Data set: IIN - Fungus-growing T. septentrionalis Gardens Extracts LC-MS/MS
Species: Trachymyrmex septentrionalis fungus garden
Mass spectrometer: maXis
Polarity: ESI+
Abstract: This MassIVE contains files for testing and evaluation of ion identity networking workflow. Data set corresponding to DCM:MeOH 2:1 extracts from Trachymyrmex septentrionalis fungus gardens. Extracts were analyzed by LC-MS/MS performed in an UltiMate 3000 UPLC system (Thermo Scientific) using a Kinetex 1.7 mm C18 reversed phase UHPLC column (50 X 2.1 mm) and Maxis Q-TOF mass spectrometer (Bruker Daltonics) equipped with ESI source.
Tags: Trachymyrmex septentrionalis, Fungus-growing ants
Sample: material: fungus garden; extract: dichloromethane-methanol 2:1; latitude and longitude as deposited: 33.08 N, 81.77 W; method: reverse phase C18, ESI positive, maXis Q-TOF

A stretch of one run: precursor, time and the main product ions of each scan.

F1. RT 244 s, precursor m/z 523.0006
133.0865: I = 999
146.0936: I = 278
280.0726: I = 152
221.1427: I = 144
470.2920: I = 132
177.1161: I = 125
102.0635: I = 122
195.0044: I = 120
175.0940: I = 108
415.1327: I = 107
232.1348: I = 102
402.1350: I = 102
422.9874: I = 102
340.9666: I = 98
199.0975: I = 94
521.3207: I = 94
265.8677: I = 91
464.0972: I = 85
352.1769: I = 81
520.3253: I = 81
210.1055: I = 80
375.1518: I = 80
485.0077: I = 78
502.3480: I = 74
318.1162: I = 73
467.9959: I = 70
430.7431: I = 67
283.1746: I = 64

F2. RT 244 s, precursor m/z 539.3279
133.0857: I = 999
177.1125: I = 296
221.1482: I = 179
359.6893: I = 144
124.0803: I = 140
278.2518: I = 130
309.1939: I = 111
162.9210: I = 109
419.3435: I = 106
102.0605: I = 103
220.1232: I = 103
312.1035: I = 103
135.1172: I = 102
380.1959: I = 102
380.6758: I = 101
419.2261: I = 101
527.2761: I = 99
375.1913: I = 94
429.1053: I = 91
166.0210: I = 90
354.8230: I = 90
152.8899: I = 88
131.0672: I = 87
391.1920: I = 87
180.1171: I = 84
207.0574: I = 84
347.1456: I = 82
358.1695: I = 82

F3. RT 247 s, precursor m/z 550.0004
133.0851: I = 999
102.0693: I = 424
177.1102: I = 371
131.0566: I = 200
221.1321: I = 196
438.6642: I = 192
117.9990: I = 171
446.8402: I = 161
135.0885: I = 159
309.1979: I = 155
307.1259: I = 153
447.8709: I = 139
481.2515: I = 139
331.1376: I = 137
416.9921: I = 135
435.2266: I = 130
476.9686: I = 130
174.0693: I = 120
462.9102: I = 118
263.1577: I = 114
321.9959: I = 112
493.9931: I = 102
463.7090: I = 100
451.1077: I = 88
281.1139: I = 73
450.7010: I = 71
548.0559: I = 69
337.8819: I = 53

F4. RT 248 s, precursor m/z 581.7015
133.0862: I = 999
177.1129: I = 249
155.0972: I = 121
144.0781: I = 106
168.1030: I = 97
331.1727: I = 86
355.2292: I = 78
105.0554: I = 76
124.0789: I = 75
221.1360: I = 71
140.0098: I = 69
145.0318: I = 69
167.0858: I = 66
433.8041: I = 65
199.0990: I = 64
551.3195: I = 63
159.0991: I = 60
523.2570: I = 59
139.9846: I = 58
140.0568: I = 58
265.1562: I = 57
245.9671: I = 56
187.8709: I = 55
558.0057: I = 55
147.0433: I = 55
280.8836: I = 54
179.1143: I = 52
131.0725: I = 51

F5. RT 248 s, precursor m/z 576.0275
133.0855: I = 999
102.0648: I = 281
195.0685: I = 241
510.4694: I = 237
221.1409: I = 196
474.8183: I = 185
177.1096: I = 183
439.2429: I = 177
155.0947: I = 173
236.0572: I = 165
297.1020: I = 160
316.9054: I = 160
435.2352: I = 150
300.0815: I = 146
305.1548: I = 142
165.0390: I = 127
134.0881: I = 121
466.1304: I = 115
356.0135: I = 112
389.0976: I = 108
400.8849: I = 108
476.1640: I = 102
465.0161: I = 96
534.0303: I = 92
252.8703: I = 89
410.0833: I = 87
399.6931: I = 75

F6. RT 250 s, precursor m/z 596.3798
133.0873: I = 999
102.0643: I = 372
177.1086: I = 213
397.1037: I = 178
132.8676: I = 153
221.1388: I = 134
314.9984: I = 134
134.0881: I = 125
371.2260: I = 124
131.0684: I = 122
504.8019: I = 122
449.2452: I = 117
179.1147: I = 111
473.7755: I = 111
203.0535: I = 110
237.1628: I = 108
340.2167: I = 107
322.0455: I = 103
571.2553: I = 103
482.9902: I = 100
115.0754: I = 99
171.0286: I = 91
538.6774: I = 91
283.1721: I = 88
403.1731: I = 83
393.2058: I = 82
510.8201: I = 82
326.9389: I = 80

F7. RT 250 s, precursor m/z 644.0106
602.0220: I = 999
644.0138: I = 855
601.9655: I = 187
520.0029: I = 152
371.9604: I = 134
581.9907: I = 132
290.9867: I = 122
336.9463: I = 122
603.0379: I = 113
184.9082: I = 110
472.8885: I = 110
541.3327: I = 108
602.9971: I = 108
214.1501: I = 107
241.0357: I = 107
622.0164: I = 107
269.9326: I = 105
527.2473: I = 105
332.9297: I = 104
555.2369: I = 102
319.9856: I = 101
367.2208: I = 96
565.0518: I = 96
619.9655: I = 91
345.0280: I = 88
268.9048: I = 85
208.9721: I = 83
605.1702: I = 82

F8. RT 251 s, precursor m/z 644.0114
644.0038: I = 999
602.0200: I = 743
582.0118: I = 300
243.0168: I = 218
174.0726: I = 210
196.0948: I = 182
603.0156: I = 182
102.0662: I = 172
177.1246: I = 169
133.0914: I = 158
221.1429: I = 135
519.9920: I = 127
619.9559: I = 127
604.0219: I = 126
305.0140: I = 124
540.0084: I = 121
285.1439: I = 118
459.6874: I = 118
561.9981: I = 110
578.7467: I = 110
439.0362: I = 107
375.1941: I = 106
398.0302: I = 106
370.8925: I = 103
412.8085: I = 103
500.2466: I = 101
620.8517: I = 101
372.2055: I = 98

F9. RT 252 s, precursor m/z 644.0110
644.0146: I = 999
602.0242: I = 754
133.0910: I = 495
603.0224: I = 290
175.1011: I = 283
582.0353: I = 276
641.0003: I = 236
437.2398: I = 220
619.9675: I = 205
253.1398: I = 201
393.9665: I = 189
245.9789: I = 185
429.9457: I = 175
168.1103: I = 170
562.0148: I = 161
260.1218: I = 156
417.9703: I = 154
198.0830: I = 152
123.9955: I = 150
177.1087: I = 149
358.1731: I = 147
406.1913: I = 143
546.9915: I = 142
602.1198: I = 142
174.0649: I = 138
117.0923: I = 136
262.1317: I = 136
433.8517: I = 136

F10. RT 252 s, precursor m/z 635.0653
133.0866: I = 999
177.1069: I = 476
231.1789: I = 258
134.0866: I = 231
453.9635: I = 212
435.2240: I = 208
335.0965: I = 202
131.0721: I = 198
161.1233: I = 183
513.0529: I = 177
548.3362: I = 163
223.0969: I = 161
177.1328: I = 155
255.0945: I = 155
515.1584: I = 152
156.1058: I = 148
615.0468: I = 144
221.1364: I = 134
232.0802: I = 134
632.4169: I = 134
301.0009: I = 128
428.1547: I = 128
605.1206: I = 119
356.2182: I = 117
232.1830: I = 111
347.0271: I = 111
350.8920: I = 111
335.1243: I = 109

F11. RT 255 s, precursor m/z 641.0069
602.0166: I = 999
603.0200: I = 199
582.0289: I = 179
133.0864: I = 106
499.7569: I = 104
625.3691: I = 102
188.1040: I = 96
525.2775: I = 96
199.0916: I = 89
517.9987: I = 86
630.9913: I = 85
436.7460: I = 82
166.0841: I = 76
353.0079: I = 76
252.9480: I = 70
516.9894: I = 68
393.9381: I = 66
440.0685: I = 65
517.7722: I = 65
602.1929: I = 62
277.0947: I = 60
562.0424: I = 59
397.2077: I = 58
619.9591: I = 58
310.1722: I = 57
342.3200: I = 57
604.0336: I = 55
519.0234: I = 54

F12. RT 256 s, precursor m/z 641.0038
602.0228: I = 999
133.0881: I = 261
582.0317: I = 204
484.5461: I = 201
561.9981: I = 182
318.1110: I = 180
358.2037: I = 166
213.0543: I = 155
443.8840: I = 146
336.8304: I = 142
617.9911: I = 137
221.1334: I = 132
496.1209: I = 127
289.9369: I = 124
603.8413: I = 122
390.8843: I = 118
177.1087: I = 115
419.1988: I = 112
507.2570: I = 106
602.9725: I = 106
435.9794: I = 98
459.9756: I = 93
601.8787: I = 91
603.6876: I = 91
477.9913: I = 86
144.0724: I = 82
533.1859: I = 77
245.9198: I = 76
